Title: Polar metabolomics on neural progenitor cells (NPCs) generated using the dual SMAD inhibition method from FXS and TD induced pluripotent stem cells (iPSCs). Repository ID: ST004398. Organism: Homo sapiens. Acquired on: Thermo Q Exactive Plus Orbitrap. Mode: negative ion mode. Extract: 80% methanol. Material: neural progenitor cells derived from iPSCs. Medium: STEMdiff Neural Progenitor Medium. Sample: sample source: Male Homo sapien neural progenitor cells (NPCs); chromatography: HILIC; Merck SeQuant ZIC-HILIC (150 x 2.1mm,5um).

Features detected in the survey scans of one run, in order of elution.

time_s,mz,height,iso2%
359,273.111,1.3e5,-
360,201.078,9.2e5,-
360,135.030,8.8e5,-
360,161.082,8.6e5,-
360,166.061,8.5e5,-
360,139.050,8.3e5,-
360,160.062,8.1e5,-
360,228.089,8.0e5,-
360,96.008,7.8e5,-
360,188.057,7.6e5,-
360,135.066,7.5e5,-
360,146.054,7.4e5,-
360,212.094,7.4e5,-
360,196.062,6.9e5,-
360,174.078,6.9e5,-
360,132.019,6.5e5,-
360,147.030,6.4e5,-
360,110.043,6.4e5,-
360,140.045,6.1e5,-
360,159.030,6.1e5,-
360,98.035,5.5e5,-
360,255.100,5.4e5,-
360,137.046,5.4e5,-
360,142.040,5.2e5,-
360,230.105,5.0e5,-
360,241.084,4.7e5,-
360,76.003,4.6e5,-
360,217.073,4.5e5,-
360,176.057,4.5e5,-
360,176.082,4.5e5,-
360,203.067,4.4e5,-
360,97.003,4.4e5,-
360,188.093,4.0e5,-
360,252.100,3.9e5,-
360,109.003,3.8e5,-
360,180.077,3.8e5,-
360,168.041,3.8e5,-
360,201.089,3.8e5,-
360,223.073,3.6e5,-
360,190.061,3.5e5,-
360,84.019,3.5e5,-
360,123.030,3.5e5,-
360,230.068,3.5e5,-
360,94.040,3.3e5,-
360,95.060,3.3e5,-
360,182.056,3.3e5,-
360,253.085,3.1e5,-
360,215.093,3.0e5,-
360,118.003,3.0e5,-
360,227.105,2.9e5,-
360,129.029,2.8e5,-
360,187.081,2.8e5,-
360,164.057,2.8e5,-
360,167.057,2.8e5,-
360,194.056,2.7e5,-
360,93.044,2.7e5,-
360,121.003,2.7e5,-
360,251.105,2.6e5,-
360,141.066,2.6e5,-
360,244.084,2.6e5,-
360,267.100,2.6e5,-
360,246.100,2.6e5,-
360,139.014,2.5e5,-
360,132.029,2.4e5,-
360,119.043,2.4e5,-
360,266.116,2.3e5,-
360,119.035,2.2e5,-
360,192.077,2.2e5,-
360,227.068,2.2e5,-
360,231.088,2.2e5,-
360,234.100,2.2e5,-
360,207.052,2.1e5,-
360,188.082,2.1e5,-
360,85.039,2.1e5,-
360,189.089,2.1e5,-
360,134.054,2.0e5,-
360,154.025,1.9e5,-
360,226.110,1.9e5,-
360,222.078,1.9e5,-
360,167.045,1.8e5,-
360,231.100,1.8e5,-
360,100.998,1.8e5,-
360,112.003,1.8e5,-
360,190.081,1.7e5,-
360,248.079,1.7e5,-
360,257.079,1.7e5,-
360,156.041,1.6e5,-
360,226.084,1.6e5,-
360,148.070,1.6e5,-
360,245.079,1.6e5,-
360,221.104,1.6e5,-
360,199.098,1.5e5,-
360,221.068,1.5e5,-
360,179.093,1.5e5,-
360,239.068,1.5e5,-
360,256.095,1.5e5,-
360,126.066,1.5e5,-
360,270.111,1.5e5,-
360,209.067,1.4e5,-
360,199.081,1.4e5,-
